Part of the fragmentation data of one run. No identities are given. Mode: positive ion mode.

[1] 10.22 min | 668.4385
668.4395 999
226.9480 96
158.9630 52
666.4883 34
665.4355 29
666.5998 27
325.1946 23
365.1291 23
90.9757 21
666.4366 21
265.9569 20

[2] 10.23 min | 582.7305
164.9171 999
389.2467 570
447.2889 545
505.3271 445
117.0880 419
142.9359 416
380.2427 397
409.7631 352
351.2180 351
467.3008 323
438.2840 309
226.9459 300
409.2625 295
175.1278 283
496.3250 242
467.8036 235
580.0403 230
580.3809 213
331.2037 211
351.7204 205
158.9591 202
313.1930 198
380.7383 185
563.3687 183
342.2164 180
157.0994 147
438.7819 147
439.2840 146
525.3416 142
186.1220 141
496.8253 137
390.2481 137
90.9756 132
322.2038 129
233.1699 127
371.2356 119

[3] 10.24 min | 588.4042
447.2829 999
389.2435 945
505.3261 520
563.3646 459
409.2576 452
467.3013 413
380.2391 402
313.1992 384
438.2779 337
448.2873 322
564.3704 320
331.2032 311
117.0903 280

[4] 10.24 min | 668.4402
668.4379 999
226.9476 160
666.6125 42
158.9593 34
666.4399 32
665.4626 25
129.9851 24
90.9761 23
665.5790 20
664.9117 20
264.2650 19
365.1262 18
665.9062 17
590.7362 16
651.9345 16
590.0554 15
666.1002 15
164.9149 15

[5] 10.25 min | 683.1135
683.1134 999
365.1282 329
366.1317 274
337.0980 148
338.1048 122
226.9458 92
216.9183 92
680.5964 83
367.1329 81
681.5851 81
679.4481 64
590.3991 59
681.4473 59
681.1130 47
681.1965 43
680.4686 42
401.2216 41
218.9179 38
164.9175 34
680.7873 33
339.1097 30

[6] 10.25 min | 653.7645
337.0996 999
653.7655 709
338.1028 213
226.9475 112
651.4365 70
651.9405 59
651.6856 52
652.1956 50
339.1067 39
635.1603 32
158.9599 28
216.9235 20

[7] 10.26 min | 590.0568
590.0568 999
447.2872 6

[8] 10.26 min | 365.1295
365.1311 999
90.9747 634
158.9619 591
226.9464 272
161.0165 64
363.2089 57
184.8853 55

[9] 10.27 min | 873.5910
873.5908 999
679.4509 7
621.4106 7
737.4926 6
563.3660 6
505.3272 5

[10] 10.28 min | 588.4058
447.2840 999
389.2421 793
505.3283 672
563.3654 643
409.2625 512
467.3027 452
331.2083 384
351.2196 360
380.2379 350
438.2837 320
438.7809 315
117.0882 310
371.2326 306
175.1300 300
467.8062 294

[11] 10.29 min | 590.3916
590.3914 999
389.2434 5

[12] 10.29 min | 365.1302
365.1312 999
90.9742 454
158.9621 302
226.9480 162
243.0963 79

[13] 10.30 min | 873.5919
873.5908 999
621.4088 6
447.2840 6
679.4493 6
505.3255 6
737.4896 6
563.3654 6

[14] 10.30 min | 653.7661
337.0995 999
653.7650 686
338.1033 236
651.6866 112
651.9357 112
651.4349 59
226.9451 58
652.1906 39
339.1019 36
158.9602 35
90.9709 22
633.7438 22
635.1680 21

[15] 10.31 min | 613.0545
590.3921 999
590.0590 959
590.7278 619
610.0737 248
609.7396 248
591.0595 191
610.4056 108
609.3990 65
591.3951 45
591.7194 29
610.7422 26
610.5139 25
226.9475 24

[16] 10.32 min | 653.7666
337.0991 999
653.7656 624
338.1028 202
651.4341 91
226.9476 82
651.6845 80
651.9365 63
652.1928 49
158.9615 49
243.9379 26
308.2520 23
242.9210 22
590.3857 22

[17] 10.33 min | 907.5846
874.0927 999
873.5912 985
874.5953 525
875.0955 244
875.5951 74
226.9473 50
903.6190 31
904.1163 30
362.9205 26

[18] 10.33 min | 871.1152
447.2851 999
621.4077 948
505.3253 795
679.4484 777
563.3665 763
389.2458 629
737.4861 625
117.0880 596
175.1303 506
795.5322 503
680.4526 499
853.5667 473
226.9466 440
186.1189 373
157.1190 319
506.3305 311
868.5626 300
157.1018 298
564.3704 282
215.1437 265
244.1600 228
448.2877 228
619.3967 217
622.4101 217

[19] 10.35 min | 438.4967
438.4967 999
436.3877 104
270.3096 11
214.2474 7
186.2201 7
435.2621 6

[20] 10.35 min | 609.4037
609.4055 999
590.0541 294
590.3919 228
590.7255 139
591.0565 40
606.4276 24
226.9479 23
607.5062 18
129.9861 17
591.3965 15
607.4507 15
164.9169 12
265.9564 11
583.8817 9
447.2896 9
606.5245 9

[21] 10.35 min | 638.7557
638.7564 999
226.9484 133
590.3888 123
590.0618 69
158.9613 58
636.9198 58
590.7233 45
325.1929 42
227.9509 39
90.9730 35
161.0161 32
637.1775 30
337.1020 30
635.6550 29
635.4260 27
216.9219 26
635.1668 25
635.5014 23
591.0529 22
624.1437 20
330.8821 20
390.8406 20
395.2362 19
129.9841 19

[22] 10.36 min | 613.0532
609.7382 999
610.0732 712
610.4069 312
590.3929 310
609.4035 229
590.0594 223
590.7277 185
610.7428 128
591.0613 85
611.0755 30
591.4026 21

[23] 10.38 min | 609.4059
609.4046 999
590.0570 65
590.3942 46
590.7271 22
607.9056 17
591.0629 9
226.9489 9
606.5158 8
606.4215 8
447.2841 7
129.9834 6
265.9564 6
607.3921 6

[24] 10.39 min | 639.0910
639.0897 999
226.9480 141
158.9609 98
637.1729 74
636.9287 74
637.4299 55
325.1891 43
164.9164 42
590.7275 41
636.5245 38
636.4908 38
637.5184 34
365.1231 29
637.4728 28
216.9202 27
142.9391 26
637.3690 23

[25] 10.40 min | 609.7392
609.7385 999
590.3931 16
590.0594 14
608.1542 7
607.9022 6
389.2451 6
590.7344 6
447.2863 6

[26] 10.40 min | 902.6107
902.6116 999
873.5892 75
874.0928 47
226.9478 28
874.5936 15
362.9227 13
447.2923 10
621.4094 10
680.4464 7
389.2381 7
679.4450 6
875.1011 6
430.9013 6
117.0894 6
737.4831 6
157.1006 6
175.1300 6

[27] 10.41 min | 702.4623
702.4631 999
226.9480 477
698.9778 354
699.4772 308
158.9617 151
564.4879 115
699.9813 98
365.1281 88
362.9219 79
700.4893 63
90.9752 54
698.4874 53
565.4912 45
682.9287 34
294.9359 31
700.1226 30
430.9100 27
700.8565 27
678.4531 24
699.5627 22
682.6866 22
683.1911 21
129.9885 19
698.8409 19
699.3804 17
447.2958 16
265.9612 16
566.4954 16
177.1122 16

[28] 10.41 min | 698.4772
698.4785 999
226.9465 535
158.9607 174
564.4893 169
696.7908 145
673.1110 91
672.7792 84
430.9093 60
362.9183 60
673.4423 57
696.6578 54
90.9744 48
695.4478 46
294.9360 43
565.4906 38
682.6873 34
696.6101 32
682.4321 30
218.9162 29
696.9324 29
682.9353 29
669.4659 28
673.7812 26
265.9555 25
660.9288 25
696.4453 25
609.7338 24

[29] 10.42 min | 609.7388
609.7390 999
447.2862 6
389.2447 5

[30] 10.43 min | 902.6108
902.6110 999
873.5909 13
226.9491 12
621.4105 9
737.4921 9
563.3682 9
679.4492 8
362.9195 7
874.0920 7
447.2895 6
853.5719 6
175.1293 5
505.3268 5
795.5302 5

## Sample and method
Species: Homo sapiens
Mass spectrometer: impact
Study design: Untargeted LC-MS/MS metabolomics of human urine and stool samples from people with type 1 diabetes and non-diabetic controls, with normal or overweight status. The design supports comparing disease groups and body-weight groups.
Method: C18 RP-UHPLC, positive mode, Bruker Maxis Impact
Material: Stool
Project: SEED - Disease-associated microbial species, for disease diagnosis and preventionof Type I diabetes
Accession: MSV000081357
